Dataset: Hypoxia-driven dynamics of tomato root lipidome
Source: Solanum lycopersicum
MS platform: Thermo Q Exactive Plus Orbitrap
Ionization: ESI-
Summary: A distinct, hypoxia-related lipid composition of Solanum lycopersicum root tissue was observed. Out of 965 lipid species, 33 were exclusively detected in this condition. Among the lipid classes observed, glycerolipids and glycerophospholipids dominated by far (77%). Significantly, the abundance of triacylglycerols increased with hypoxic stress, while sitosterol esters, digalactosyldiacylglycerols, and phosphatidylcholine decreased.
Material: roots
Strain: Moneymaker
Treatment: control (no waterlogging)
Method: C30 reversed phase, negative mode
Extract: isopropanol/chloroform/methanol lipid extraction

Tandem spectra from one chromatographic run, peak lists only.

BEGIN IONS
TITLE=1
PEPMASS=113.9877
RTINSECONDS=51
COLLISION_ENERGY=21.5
68.994 100
69.998 89
70.996 21
97.930 51
113.988 28
END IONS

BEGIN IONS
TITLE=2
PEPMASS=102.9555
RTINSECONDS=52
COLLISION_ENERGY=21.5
53.226 6
70.865 33
74.960 100
102.956 85
END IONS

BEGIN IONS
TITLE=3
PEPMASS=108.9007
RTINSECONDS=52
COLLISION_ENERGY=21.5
53.092 1
54.689 1
70.821 2
70.825 4
108.901 100
END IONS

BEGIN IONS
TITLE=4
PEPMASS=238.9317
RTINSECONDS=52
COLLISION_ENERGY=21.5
94.924 8
96.921 3
102.955 100
112.984 10
END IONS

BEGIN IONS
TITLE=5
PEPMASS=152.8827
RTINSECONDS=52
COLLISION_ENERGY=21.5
92.927 51
94.924 100
END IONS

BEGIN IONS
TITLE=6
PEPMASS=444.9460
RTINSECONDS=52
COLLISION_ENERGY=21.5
92.927 1
118.993 1
444.946 100
END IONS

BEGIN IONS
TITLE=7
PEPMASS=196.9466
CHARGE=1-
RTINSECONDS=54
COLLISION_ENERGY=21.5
112.984 100
139.006 52
153.091 8
165.019 3
END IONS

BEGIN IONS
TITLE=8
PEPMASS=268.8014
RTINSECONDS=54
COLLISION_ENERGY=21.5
61.987 3
92.927 100
94.924 64
99.007 3
129.018 11
150.886 44
152.883 62
173.008 7
179.028 3
195.023 4
208.845 8
210.842 35
211.018 33
225.149 79
233.066 11
251.129 8
268.801 4
END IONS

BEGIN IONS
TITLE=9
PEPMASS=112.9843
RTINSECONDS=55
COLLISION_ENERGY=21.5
68.994 100
84.989 7
112.984 11
END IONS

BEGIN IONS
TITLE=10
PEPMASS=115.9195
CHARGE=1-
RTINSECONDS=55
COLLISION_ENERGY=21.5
99.924 11
115.919 100
END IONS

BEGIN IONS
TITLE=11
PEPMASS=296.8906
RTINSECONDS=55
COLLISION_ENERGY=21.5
92.927 100
94.924 36
96.921 7
102.955 48
128.958 5
134.046 4
152.883 5
154.880 4
160.914 9
212.839 6
228.903 8
END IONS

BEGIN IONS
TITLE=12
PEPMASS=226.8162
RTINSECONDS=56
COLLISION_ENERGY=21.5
92.927 100
94.924 83
99.007 10
111.007 4
129.018 5
139.111 4
158.978 15
173.008 6
183.102 5
END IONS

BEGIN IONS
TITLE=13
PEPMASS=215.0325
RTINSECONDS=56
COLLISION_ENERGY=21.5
71.049 11
78.917 5
87.007 5
89.023 10
94.924 42
96.921 36
115.038 6
125.872 11
131.060 23
134.006 6
135.010 19
139.006 29
145.050 9
147.066 6
151.004 10
153.091 24
171.102 7
179.028 100
179.055 12
197.081 15
197.117 5
215.034 28
END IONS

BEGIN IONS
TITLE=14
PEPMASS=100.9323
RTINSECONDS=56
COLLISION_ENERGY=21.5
54.046 1
57.033 1
100.932 100
END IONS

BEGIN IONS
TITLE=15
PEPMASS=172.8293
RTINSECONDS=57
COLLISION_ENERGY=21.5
57.033 7
59.012 2
69.033 1
71.012 3
73.028 1
83.012 1
85.028 1
89.023 2
96.921 1
99.007 3
104.953 14
111.007 1
111.080 3
112.987 5
128.880 3
129.091 1
129.878 2
130.086 1
137.023 1
142.997 7
155.070 1
172.830 100
END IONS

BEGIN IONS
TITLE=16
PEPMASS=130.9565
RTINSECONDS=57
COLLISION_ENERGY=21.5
57.033 11
57.083 4
59.012 9
85.028 5
85.064 44
87.044 43
98.938 5
99.925 29
100.932 30
113.023 6
113.059 8
113.925 100
115.919 86
116.920 7
END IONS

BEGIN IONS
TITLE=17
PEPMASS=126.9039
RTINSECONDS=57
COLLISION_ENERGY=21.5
83.049 1
84.989 1
126.904 100
END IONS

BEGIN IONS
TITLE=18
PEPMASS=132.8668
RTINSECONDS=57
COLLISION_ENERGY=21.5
100.932 7
115.919 100
132.867 58
END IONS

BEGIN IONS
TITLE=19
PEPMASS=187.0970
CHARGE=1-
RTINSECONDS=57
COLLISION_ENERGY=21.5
59.012 3
71.012 2
87.007 4
102.955 25
110.898 3
110.974 1
112.984 1
115.020 2
125.060 1
125.096 38
126.100 2
129.054 8
140.886 3
142.864 7
143.049 28
143.070 2
143.106 3
144.053 1
144.995 1
169.086 3
187.097 100
END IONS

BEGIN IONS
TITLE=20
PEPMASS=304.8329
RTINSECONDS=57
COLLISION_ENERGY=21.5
92.927 8
94.924 14
163.033 100
233.111 16
261.107 13
END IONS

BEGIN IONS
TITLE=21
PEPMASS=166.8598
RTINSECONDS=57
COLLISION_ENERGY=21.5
71.047 5
92.927 100
123.044 10
123.080 10
138.928 9
149.023 4
152.011 13
END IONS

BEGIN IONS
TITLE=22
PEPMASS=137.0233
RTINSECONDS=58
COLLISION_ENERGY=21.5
93.033 33
137.023 100
END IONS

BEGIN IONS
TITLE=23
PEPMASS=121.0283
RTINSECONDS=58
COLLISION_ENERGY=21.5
120.982 1
121.028 100
END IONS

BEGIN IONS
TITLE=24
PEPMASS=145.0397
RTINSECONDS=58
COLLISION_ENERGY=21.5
83.049 2
99.080 4
99.924 1
100.913 5
100.932 18
101.059 7
101.932 1
115.919 34
116.919 3
116.927 1
145.040 100
END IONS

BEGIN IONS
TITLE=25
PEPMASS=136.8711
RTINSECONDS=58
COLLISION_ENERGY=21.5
93.033 100
136.872 6
END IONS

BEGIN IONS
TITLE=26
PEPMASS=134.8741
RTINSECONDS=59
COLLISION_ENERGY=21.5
69.943 100
99.924 60
117.918 63
END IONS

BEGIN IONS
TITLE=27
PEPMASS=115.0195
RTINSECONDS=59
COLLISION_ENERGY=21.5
59.012 3
68.994 10
71.012 2
71.049 21
97.028 4
97.930 5
99.044 2
99.924 60
115.020 100
END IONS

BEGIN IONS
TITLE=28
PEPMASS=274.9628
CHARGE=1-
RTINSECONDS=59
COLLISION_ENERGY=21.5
70.049 5
131.060 11
139.006 5
139.112 3
146.900 5
150.001 3
163.033 34
183.101 6
195.005 100
195.058 4
201.113 22
211.000 8
230.964 12
231.059 4
231.096 10
238.910 4
274.963 84
END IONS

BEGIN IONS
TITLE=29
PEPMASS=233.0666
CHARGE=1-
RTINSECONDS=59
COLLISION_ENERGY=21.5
57.033 6
72.992 3
83.012 3
85.028 3
99.007 12
103.039 4
111.007 9
115.002 5
129.018 19
131.060 5
145.013 4
162.025 5
163.033 19
164.927 4
177.048 22
205.044 100
END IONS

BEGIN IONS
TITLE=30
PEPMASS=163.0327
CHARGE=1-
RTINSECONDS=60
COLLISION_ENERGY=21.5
57.974 1
94.924 1
118.991 1
119.049 1
131.060 1
163.033 100
END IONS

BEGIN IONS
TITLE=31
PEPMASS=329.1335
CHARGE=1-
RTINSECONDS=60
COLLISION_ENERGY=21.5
163.033 100
329.133 5
END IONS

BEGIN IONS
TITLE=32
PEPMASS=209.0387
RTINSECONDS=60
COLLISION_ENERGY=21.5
137.023 4
149.023 3
163.020 8
178.020 10
179.028 100
209.039 78
END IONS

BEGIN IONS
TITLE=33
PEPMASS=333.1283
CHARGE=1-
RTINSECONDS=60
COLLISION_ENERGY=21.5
112.984 2
147.055 6
162.024 2
163.033 30
185.063 1
271.146 1
287.123 2
299.140 1
305.133 9
333.128 100
END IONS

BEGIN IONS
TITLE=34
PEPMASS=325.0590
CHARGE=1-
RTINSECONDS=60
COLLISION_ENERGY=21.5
112.984 1
144.903 2
145.028 13
162.025 24
163.032 15
171.102 2
187.040 1
188.893 2
209.118 3
211.133 1
235.134 1
253.080 3
263.167 1
265.072 1
281.176 2
289.102 1
289.181 4
307.191 7
307.220 1
325.059 100
END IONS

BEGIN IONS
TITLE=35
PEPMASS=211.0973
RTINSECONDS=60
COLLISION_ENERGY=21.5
131.060 11
167.107 100
181.023 8
193.086 3
211.097 40
END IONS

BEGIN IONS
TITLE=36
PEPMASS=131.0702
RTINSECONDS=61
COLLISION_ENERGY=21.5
59.012 11
85.064 70
87.044 9
99.924 11
100.932 18
113.060 4
113.925 18
115.919 46
116.920 4
131.070 100
END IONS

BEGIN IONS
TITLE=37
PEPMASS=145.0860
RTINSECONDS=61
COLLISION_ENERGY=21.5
59.012 4
83.049 4
99.080 67
99.924 5
100.913 10
100.932 36
101.059 16
101.932 5
115.075 2
115.919 74
116.919 7
116.927 3
145.086 100
END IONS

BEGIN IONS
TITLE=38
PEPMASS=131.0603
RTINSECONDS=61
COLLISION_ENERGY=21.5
59.012 2
69.920 1
85.064 11
87.044 1
99.924 2
100.932 2
113.060 1
113.925 3
115.919 7
131.060 100
END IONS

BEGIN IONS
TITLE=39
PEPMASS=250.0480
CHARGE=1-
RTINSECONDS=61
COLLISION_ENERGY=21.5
57.974 5
112.984 2
162.025 5
163.033 1
164.036 1
179.994 1
204.124 2
207.005 1
222.005 1
250.048 100
END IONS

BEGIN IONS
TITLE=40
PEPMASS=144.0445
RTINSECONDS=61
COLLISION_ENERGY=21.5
99.080 10
99.924 1
100.913 4
100.932 15
101.059 2
115.919 38
116.927 1
144.044 100
END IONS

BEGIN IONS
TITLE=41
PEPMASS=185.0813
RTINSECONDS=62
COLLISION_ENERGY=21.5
59.012 1
99.080 1
111.007 2
115.039 2
123.080 3
125.096 1
138.890 2
140.867 24
141.091 37
185.081 100
END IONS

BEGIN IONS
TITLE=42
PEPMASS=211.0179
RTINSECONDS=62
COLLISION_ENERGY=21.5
131.060 5
167.107 100
181.023 11
193.086 3
211.018 97
END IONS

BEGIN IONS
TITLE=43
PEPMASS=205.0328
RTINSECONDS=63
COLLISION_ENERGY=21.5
116.938 7
131.012 4
142.924 5
159.008 72
159.027 100
160.889 4
160.936 3
162.025 5
177.048 45
END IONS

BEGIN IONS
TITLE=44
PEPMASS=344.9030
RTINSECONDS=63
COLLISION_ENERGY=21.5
152.866 4
162.024 3
163.033 100
165.028 4
166.882 6
179.028 5
209.039 36
245.075 8
278.916 5
299.151 5
301.138 24
344.904 19
END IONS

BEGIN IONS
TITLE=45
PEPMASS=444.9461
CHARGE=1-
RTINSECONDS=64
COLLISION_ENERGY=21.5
112.984 3
118.993 1
149.059 1
163.033 7
306.216 1
399.037 1
444.946 100
END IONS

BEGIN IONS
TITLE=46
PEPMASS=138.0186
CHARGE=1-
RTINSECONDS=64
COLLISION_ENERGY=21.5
94.037 1
96.959 2
108.020 12
138.018 100
END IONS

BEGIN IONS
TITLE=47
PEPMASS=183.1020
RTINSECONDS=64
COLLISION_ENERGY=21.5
57.033 4
112.984 6
138.869 13
139.112 100
140.115 3
150.001 3
151.004 8
183.102 50
END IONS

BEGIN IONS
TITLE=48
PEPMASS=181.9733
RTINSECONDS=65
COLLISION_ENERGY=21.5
122.006 3
134.006 25
138.869 4
139.112 4
150.001 96
181.973 100
END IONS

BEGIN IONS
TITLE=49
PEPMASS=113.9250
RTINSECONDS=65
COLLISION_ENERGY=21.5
68.994 28
69.998 25
97.930 11
113.925 100
END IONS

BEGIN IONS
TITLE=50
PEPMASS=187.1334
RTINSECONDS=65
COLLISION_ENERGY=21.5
57.975 5
59.012 5
69.008 8
87.044 2
99.924 2
101.059 2
115.075 4
116.927 2
125.096 33
126.099 2
129.055 3
129.091 4
141.128 3
143.049 14
143.107 9
156.056 8
158.892 2
159.893 3
161.017 3
169.086 6
169.122 5
187.133 100
END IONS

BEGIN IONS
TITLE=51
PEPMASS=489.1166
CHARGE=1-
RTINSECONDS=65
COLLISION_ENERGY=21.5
100.932 19
112.984 11
115.919 41
158.974 100
163.032 24
165.978 3
END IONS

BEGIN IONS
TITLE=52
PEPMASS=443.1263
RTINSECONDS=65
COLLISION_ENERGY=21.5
68.994 10
112.984 100
163.033 18
165.978 6
305.212 21
323.223 3
379.249 7
397.038 4
END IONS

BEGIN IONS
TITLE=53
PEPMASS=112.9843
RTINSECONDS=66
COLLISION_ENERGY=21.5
68.994 100
112.984 9
END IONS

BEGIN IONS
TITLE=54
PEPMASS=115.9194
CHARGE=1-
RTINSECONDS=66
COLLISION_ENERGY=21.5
99.924 11
115.919 100
END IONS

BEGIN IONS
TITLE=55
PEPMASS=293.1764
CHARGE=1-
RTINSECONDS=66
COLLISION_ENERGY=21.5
71.012 7
220.146 9
221.154 65
236.105 100
END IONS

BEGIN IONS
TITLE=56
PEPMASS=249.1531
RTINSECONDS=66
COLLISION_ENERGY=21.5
57.974 1
79.952 1
79.957 2
112.984 1
154.973 1
162.025 2
163.032 3
165.029 2
205.123 2
205.160 1
221.092 1
249.153 100
END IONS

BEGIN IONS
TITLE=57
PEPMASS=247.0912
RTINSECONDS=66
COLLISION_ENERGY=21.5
147.055 14
162.025 17
163.033 80
185.108 3
219.060 4
219.096 40
232.915 4
247.091 100
END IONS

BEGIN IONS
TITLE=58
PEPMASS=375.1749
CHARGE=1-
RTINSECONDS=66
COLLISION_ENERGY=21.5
112.984 1
162.024 2
163.033 32
202.957 1
221.082 1
235.955 1
347.015 2
375.175 100
END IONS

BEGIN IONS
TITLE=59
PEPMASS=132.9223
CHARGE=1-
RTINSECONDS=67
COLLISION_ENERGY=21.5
100.932 9
115.919 100
116.920 4
132.922 19
END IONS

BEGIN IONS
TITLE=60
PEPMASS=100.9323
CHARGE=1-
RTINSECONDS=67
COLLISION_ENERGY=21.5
70.015 2
70.019 1
100.932 100
END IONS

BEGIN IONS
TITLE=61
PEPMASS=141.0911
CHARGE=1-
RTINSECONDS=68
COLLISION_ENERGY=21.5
85.028 1
99.080 7
123.080 1
141.091 100
END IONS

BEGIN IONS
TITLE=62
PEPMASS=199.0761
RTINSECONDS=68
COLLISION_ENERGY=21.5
93.033 17
110.942 100
154.932 19
199.076 43
END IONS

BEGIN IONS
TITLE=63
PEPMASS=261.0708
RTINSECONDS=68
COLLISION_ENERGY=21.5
147.056 5
162.025 9
163.033 42
219.060 100
233.112 18
261.071 19
END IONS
